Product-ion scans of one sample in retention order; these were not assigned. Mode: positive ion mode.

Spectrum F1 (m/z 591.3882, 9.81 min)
    104.1048 (4%)
    109.0978 (4%)
    121.1001 (4%)
    150.0694 (4%)
    168.0728 (4%)
    175.0658 (5%)
    193.1969 (4%)
    221.1894 (4%)
    226.0792 (5%)
    251.1301 (4%)
    251.1820 (4%)
    279.1981 (5%)
    298.2758 (4%)
    333.1325 (4%)
    367.1353 (8%)
    375.2018 (4%)
    447.0223 (4%)
    463.3148 (4%)
    479.2641 (30%)
    480.2663 (5%)
    481.2672 (4%)
    591.3884 (100%)

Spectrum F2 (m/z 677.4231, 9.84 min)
    139.0840 (10%)
    279.0850 (12%)
    293.1809 (14%)
    300.1631 (9%)
    317.2148 (9%)
    363.2353 (9%)
    365.3067 (10%)
    367.1783 (10%)
    393.1533 (11%)
    403.8788 (9%)
    449.9179 (9%)
    505.2776 (20%)
    506.2783 (11%)
    540.3362 (10%)
    547.2916 (9%)
    561.3287 (9%)
    565.2977 (15%)
    617.4030 (23%)
    618.4059 (14%)
    674.4686 (9%)
    675.4783 (12%)
    677.4254 (100%)

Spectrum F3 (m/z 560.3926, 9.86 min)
    135.0775 (16%)
    151.0770 (14%)
    152.0802 (13%)
    177.0852 (13%)
    179.0725 (49%)
    180.0757 (12%)
    181.0863 (14%)
    197.0803 (54%)
    198.0818 (27%)
    199.0974 (17%)
    215.0838 (21%)
    226.0852 (12%)
    236.1290 (27%)
    239.0962 (19%)
    446.2479 (20%)
    448.2686 (31%)
    449.2652 (13%)
    451.2297 (12%)
    503.3339 (23%)
    504.3444 (15%)
    558.3774 (100%)
    560.3914 (98%)

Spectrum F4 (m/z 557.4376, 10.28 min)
    118.0857 (10%)
    122.9993 (8%)
    124.0886 (8%)
    132.1034 (9%)
    133.0877 (8%)
    190.1336 (8%)
    191.0968 (14%)
    198.2268 (10%)
    213.0932 (8%)
    227.1948 (8%)
    247.2027 (8%)
    260.1700 (8%)
    269.2048 (8%)
    273.1294 (9%)
    332.0115 (9%)
    387.1848 (8%)
    439.3426 (8%)
    489.4095 (8%)
    513.4388 (9%)
    525.2545 (8%)
    555.3488 (10%)
    557.4388 (100%)

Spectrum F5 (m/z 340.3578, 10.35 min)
    106.0689 (12%)
    107.0477 (14%)
    111.0810 (10%)
    114.0953 (11%)
    125.0981 (15%)
    137.1310 (11%)
    146.9901 (12%)
    151.1131 (11%)
    155.0802 (12%)
    165.8533 (10%)
    167.0797 (11%)
    172.0905 (12%)
    207.1091 (11%)
    210.1496 (11%)
    215.1322 (14%)
    221.0175 (10%)
    226.2132 (12%)
    239.0854 (12%)
    296.2956 (18%)
    298.3172 (18%)
    324.1342 (14%)
    340.3582 (100%)

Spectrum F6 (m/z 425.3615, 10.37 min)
    53.9450 (5%)
    93.0683 (5%)
    95.0843 (6%)
    107.9650 (5%)
    109.1048 (11%)
    121.1044 (5%)
    125.0716 (4%)
    133.1062 (5%)
    141.0933 (4%)
    204.1166 (4%)
    219.1776 (4%)
    233.0783 (5%)
    236.0923 (5%)
    325.3332 (6%)
    336.2706 (5%)
    367.2737 (6%)
    387.3380 (5%)
    407.3218 (4%)
    423.1341 (4%)
    423.2188 (4%)
    423.2731 (5%)
    425.3607 (100%)

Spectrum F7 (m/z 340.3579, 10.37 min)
    88.0746 (22%)
    95.0850 (9%)
    96.0917 (10%)
    97.0645 (12%)
    97.0978 (9%)
    98.9833 (11%)
    100.0740 (11%)
    100.1118 (12%)
    107.0972 (11%)
    135.1150 (20%)
    175.1288 (12%)
    181.1537 (11%)
    184.0717 (11%)
    184.1679 (10%)
    213.1080 (12%)
    219.2091 (12%)
    296.1524 (11%)
    304.3101 (11%)
    321.2887 (13%)
    324.0881 (13%)
    338.1468 (10%)
    340.3568 (100%)

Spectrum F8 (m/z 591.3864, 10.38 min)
    80.9511 (8%)
    86.0953 (9%)
    97.0762 (8%)
    109.0998 (10%)
    112.1164 (8%)
    113.0782 (10%)
    165.1298 (8%)
    193.0504 (16%)
    208.1233 (8%)
    213.0785 (12%)
    242.2310 (9%)
    294.1805 (10%)
    455.3268 (9%)
    479.2581 (21%)
    480.2660 (15%)
    480.5125 (8%)
    481.2810 (13%)
    531.3693 (12%)
    533.3897 (9%)
    547.0709 (10%)
    589.4509 (8%)
    591.3857 (100%)

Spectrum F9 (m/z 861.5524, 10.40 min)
    415.1747 (67%)
    416.1782 (26%)
    471.2384 (88%)
    472.2453 (24%)
    527.3008 (100%)
    528.3038 (42%)
    529.3224 (8%)
    563.2297 (20%)
    581.2388 (45%)
    582.2429 (21%)
    583.3653 (15%)
    584.3749 (6%)
    619.2936 (20%)
    637.2970 (17%)
    638.3033 (15%)
    675.3492 (22%)
    676.3614 (7%)
    693.3645 (13%)
    731.4142 (16%)
    732.4182 (13%)
    858.5346 (7%)
    861.5446 (9%)

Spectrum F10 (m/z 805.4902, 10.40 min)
    163.1073 (21%)
    184.0743 (87%)
    205.1271 (17%)
    219.1747 (16%)
    322.1872 (16%)
    415.1746 (100%)
    416.1780 (41%)
    471.2408 (79%)
    472.2410 (58%)
    527.3054 (90%)
    528.3036 (61%)
    529.3123 (16%)
    563.2220 (24%)
    564.2327 (29%)
    581.2307 (26%)
    582.2485 (15%)
    583.3539 (18%)
    637.2880 (19%)
    637.3198 (34%)
    675.3484 (22%)
    731.4229 (47%)
    787.4710 (15%)

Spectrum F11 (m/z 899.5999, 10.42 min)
    86.1007 (12%)
    207.9941 (9%)
    219.1749 (55%)
    219.2127 (9%)
    220.1775 (11%)
    227.2007 (9%)
    261.1869 (12%)
    262.1968 (10%)
    283.9976 (10%)
    334.1776 (9%)
    360.1466 (9%)
    403.2637 (14%)
    437.3952 (9%)
    476.3905 (12%)
    510.3245 (9%)
    588.5800 (10%)
    608.4885 (9%)
    681.4398 (12%)
    880.8414 (9%)
    883.5217 (9%)
    897.4134 (10%)
    899.6025 (100%)

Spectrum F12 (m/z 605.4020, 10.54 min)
    99.1117 (9%)
    159.1463 (10%)
    172.1217 (10%)
    187.0408 (9%)
    195.2214 (9%)
    225.0797 (33%)
    239.1775 (9%)
    257.1549 (10%)
    261.1355 (9%)
    281.1299 (9%)
    288.1190 (9%)
    291.0314 (11%)
    337.3644 (9%)
    405.3297 (9%)
    408.2563 (10%)
    433.2630 (12%)
    493.2749 (25%)
    494.2791 (15%)
    533.0184 (9%)
    603.2381 (9%)
    603.4527 (11%)
    605.4005 (100%)

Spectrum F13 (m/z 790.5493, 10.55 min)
    86.0988 (9%)
    124.0841 (9%)
    184.0738 (100%)
    185.0690 (11%)
    275.0847 (8%)
    336.2158 (7%)
    353.1716 (7%)
    366.3062 (10%)
    403.3472 (11%)
    417.2821 (7%)
    418.6720 (7%)
    522.2294 (7%)
    605.5361 (9%)
    651.5339 (7%)
    653.5446 (8%)
    731.5146 (9%)
    750.0253 (7%)
    787.5323 (11%)
    787.6001 (9%)
    788.5610 (9%)
    788.6158 (18%)
    790.5562 (34%)

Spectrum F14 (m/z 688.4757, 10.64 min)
    101.0747 (10%)
    216.1057 (11%)
    227.2072 (12%)
    230.9770 (10%)
    233.0791 (16%)
    251.0913 (54%)
    252.0934 (17%)
    262.1616 (12%)
    269.1029 (16%)
    296.1428 (11%)
    306.1309 (18%)
    308.1484 (15%)
    325.1650 (14%)
    331.1543 (12%)
    452.0075 (11%)
    524.2491 (11%)
    549.4872 (23%)
    575.3287 (11%)
    631.4201 (14%)
    685.5146 (12%)
    686.4539 (40%)
    688.4774 (100%)

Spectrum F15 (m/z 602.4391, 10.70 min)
    124.0863 (14%)
    161.0587 (11%)
    179.0682 (16%)
    180.0747 (11%)
    207.0646 (45%)
    225.0756 (100%)
    226.0794 (20%)
    243.0839 (9%)
    263.1340 (10%)
    281.1361 (35%)
    377.2365 (11%)
    411.2660 (9%)
    433.2552 (16%)
    489.3141 (13%)
    490.3124 (18%)
    491.3184 (13%)
    493.2785 (28%)
    494.2866 (11%)
    545.3918 (20%)
    599.4548 (9%)
    600.4257 (24%)
    602.4362 (79%)

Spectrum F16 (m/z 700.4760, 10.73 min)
    96.0876 (5%)
    125.0004 (6%)
    147.0865 (4%)
    183.0660 (4%)
    184.0733 (100%)
    185.0752 (4%)
    224.1640 (4%)
    225.0780 (5%)
    265.1468 (4%)
    291.1672 (5%)
    292.1501 (5%)
    320.1517 (12%)
    321.1505 (10%)
    327.1689 (4%)
    374.2468 (4%)
    376.1681 (5%)
    421.3037 (4%)
    434.3034 (5%)
    473.2622 (4%)
    495.4189 (4%)
    641.4437 (5%)
    700.4752 (46%)

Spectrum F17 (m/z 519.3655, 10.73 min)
    95.0965 (15%)
    101.0630 (13%)
    120.0826 (29%)
    123.0854 (15%)
    124.0842 (13%)
    127.1452 (16%)
    149.0700 (17%)
    149.1355 (16%)
    167.0954 (17%)
    168.1472 (14%)
    221.0382 (13%)
    270.3116 (13%)
    277.1818 (24%)
    298.3027 (14%)
    407.2424 (23%)
    417.4082 (13%)
    456.3448 (14%)
    460.9679 (16%)
    480.5100 (26%)
    481.5205 (19%)
    517.4192 (34%)
    519.3682 (100%)

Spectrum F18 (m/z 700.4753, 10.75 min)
    144.9058 (4%)
    169.0946 (4%)
    183.9521 (4%)
    184.0742 (100%)
    214.8147 (4%)
    233.9135 (4%)
    240.2458 (4%)
    247.1780 (4%)
    265.1082 (6%)
    274.1438 (7%)
    292.1562 (6%)
    303.1598 (4%)
    304.1539 (5%)
    320.1490 (18%)
    465.4431 (5%)
    502.5101 (5%)
    528.3311 (7%)
    563.5096 (4%)
    640.4530 (6%)
    641.4556 (6%)
    698.6069 (5%)
    700.4752 (90%)

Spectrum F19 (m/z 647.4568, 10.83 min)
    115.1037 (11%)
    123.1208 (14%)
    136.0857 (13%)
    150.1281 (11%)
    185.1295 (11%)
    209.0707 (15%)
    229.1860 (12%)
    253.0742 (14%)
    264.2630 (14%)
    279.0949 (12%)
    301.1524 (11%)
    303.1738 (11%)
    316.0689 (12%)
    318.9840 (11%)
    418.3514 (11%)
    423.2203 (15%)
    462.4377 (14%)
    468.5318 (11%)
    535.3251 (11%)
    536.3297 (25%)
    645.5137 (15%)
    647.4514 (100%)

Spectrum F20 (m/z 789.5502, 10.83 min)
    184.0738 (100%)
    211.1134 (12%)
    213.1661 (12%)
    265.0630 (10%)
    268.9281 (12%)
    279.0921 (16%)
    283.0272 (11%)
    323.1083 (11%)
    327.1189 (12%)
    346.1634 (19%)
    417.1123 (14%)
    488.3175 (10%)
    614.3660 (14%)
    616.4385 (12%)
    647.6038 (12%)
    651.5347 (13%)
    653.5407 (10%)
    786.4582 (10%)
    786.5170 (17%)
    786.5850 (23%)
    787.5179 (26%)
    789.5495 (72%)

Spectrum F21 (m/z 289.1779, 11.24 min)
    94.9686 (15%)
    108.0888 (13%)
    109.1080 (13%)
    123.0820 (14%)
    124.0885 (20%)
    128.0658 (17%)
    147.0701 (28%)
    148.0886 (13%)
    149.0788 (15%)
    162.1293 (14%)
    163.1483 (14%)
    166.1056 (12%)
    175.0616 (100%)
    176.0655 (37%)
    186.0581 (13%)
    188.0701 (16%)
    189.0762 (21%)
    191.1354 (13%)
    200.1162 (14%)
    201.0826 (14%)
    228.2298 (13%)
    241.1646 (14%)

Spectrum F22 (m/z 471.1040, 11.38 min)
    99.0426 (15%)
    105.0723 (16%)
    116.0534 (99%)
    123.0816 (15%)
    124.0909 (16%)
    126.9772 (20%)
    162.9936 (17%)
    172.1167 (85%)
    218.1244 (19%)
    237.1440 (17%)
    239.0210 (14%)
    264.2382 (15%)
    275.0647 (15%)
    296.1336 (17%)
    300.0494 (16%)
    358.3383 (14%)
    358.9029 (15%)
    385.3139 (15%)
    389.3864 (18%)
    469.3323 (29%)
    469.3953 (39%)
    471.1049 (100%)

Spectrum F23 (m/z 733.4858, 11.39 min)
    99.0446 (14%)
    111.0434 (10%)
    123.1163 (11%)
    132.0967 (11%)
    175.1524 (12%)
    184.0759 (16%)
    206.9405 (11%)
    208.1604 (11%)
    226.9524 (10%)
    251.0840 (11%)
    279.0825 (20%)
    298.0942 (10%)
    307.0414 (12%)
    319.1471 (10%)
    331.1938 (12%)
    353.1533 (11%)
    592.5309 (16%)
    621.3683 (15%)
    678.5839 (12%)
    701.4215 (11%)
    731.2766 (12%)
    733.4852 (100%)

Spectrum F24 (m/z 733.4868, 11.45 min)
    119.0916 (8%)
    125.0939 (9%)
    184.0737 (23%)
    207.0994 (8%)
    239.0950 (8%)
    279.0883 (13%)
    279.1481 (9%)
    282.2787 (9%)
    297.1010 (18%)
    335.1452 (9%)
    345.2160 (8%)
    354.1688 (10%)
    562.4645 (9%)
    591.5236 (9%)
    592.5520 (9%)
    618.3945 (8%)
    673.4698 (16%)
    674.4614 (9%)
    675.4926 (8%)
    730.0307 (8%)
    730.4228 (9%)
    733.4828 (100%)

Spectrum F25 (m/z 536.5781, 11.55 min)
    97.1018 (1%)
    102.0986 (2%)
    113.0953 (2%)
    121.1095 (1%)
    133.0924 (1%)
    135.1160 (1%)
    141.0935 (1%)
    189.1159 (1%)
    270.3124 (2%)
    281.3053 (1%)
    282.2816 (3%)
    282.3137 (4%)
    284.2972 (8%)
    285.2979 (2%)
    299.3033 (2%)
    310.2958 (2%)
    341.3715 (2%)
    366.3720 (1%)
    373.4253 (1%)
    381.8059 (2%)
    383.8724 (1%)
    536.5769 (100%)

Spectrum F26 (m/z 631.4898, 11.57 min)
    124.0892 (16%)
    130.1599 (13%)
    172.1170 (18%)
    213.1141 (14%)
    214.0437 (16%)
    245.1170 (13%)
    301.1356 (28%)
    307.2162 (13%)
    325.1952 (14%)
    414.3164 (14%)
    429.3025 (15%)
    481.2108 (13%)
    489.4345 (20%)
    496.2921 (13%)
    500.3789 (13%)
    500.7614 (17%)
    547.2111 (14%)
    582.4536 (16%)
    585.5134 (21%)
    629.4762 (13%)
    629.5236 (28%)
    631.4912 (100%)

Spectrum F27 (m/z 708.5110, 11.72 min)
    184.0696 (16%)
    248.1287 (18%)
    254.0786 (11%)
    291.2350 (15%)
    323.2508 (10%)
    329.2069 (12%)
    440.2232 (11%)
    495.2696 (22%)
    496.2683 (21%)
    497.2680 (10%)
    551.3301 (67%)
    552.3269 (24%)
    552.4672 (10%)
    592.5891 (12%)
    607.3932 (100%)
    608.3951 (31%)
    609.2484 (12%)
    609.3972 (11%)
    663.4562 (76%)
    664.4553 (28%)
    665.4462 (22%)
    706.4943 (13%)

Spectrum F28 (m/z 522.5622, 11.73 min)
    93.0682 (11%)
    101.0566 (5%)
    102.0742 (6%)
    122.0686 (6%)
    170.1896 (5%)
    189.1290 (6%)
    192.1452 (5%)
    231.1005 (6%)
    260.1632 (5%)
    270.2809 (9%)
    271.2896 (6%)
    271.3158 (7%)
    295.1559 (6%)
    352.2516 (6%)
    362.4474 (6%)
    455.1650 (6%)
    507.4171 (6%)
    511.3620 (6%)
    515.8713 (6%)
    520.3007 (5%)
    520.5813 (8%)
    522.5615 (100%)

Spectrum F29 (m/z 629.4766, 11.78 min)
    103.8918 (12%)
    107.0889 (12%)
    107.9670 (9%)
    124.0821 (8%)
    130.1529 (10%)
    211.0844 (14%)
    213.0747 (31%)
    220.9970 (9%)
    242.0701 (8%)
    265.0014 (8%)
    277.2217 (16%)
    317.2113 (8%)
    350.3134 (9%)
    355.0685 (9%)
    356.0768 (8%)
    463.3613 (8%)
    481.3625 (9%)
    537.3692 (8%)
    576.5096 (8%)
    626.3582 (10%)
    626.4676 (12%)
    629.4728 (100%)

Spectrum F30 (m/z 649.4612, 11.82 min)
    121.0670 (27%)
    123.1250 (14%)
    147.0094 (16%)
    161.1310 (18%)
    166.0888 (17%)
    213.0748 (30%)
    214.0749 (14%)
    217.1602 (14%)
    281.1338 (14%)
    288.2068 (17%)
    339.2852 (30%)
    348.1986 (15%)
    371.1154 (16%)
    423.1947 (18%)
    476.9804 (15%)
    529.4632 (14%)
    535.3290 (25%)
    536.3262 (17%)
    537.3428 (20%)
    589.4562 (18%)
    647.4534 (99%)
    649.4646 (100%)

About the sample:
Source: Pseudomonas aeruginosa
MS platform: maXis
Treatment: bicarbonate
Strain: PACF08
Title: Bicarbonate and Pseudomonas 3D
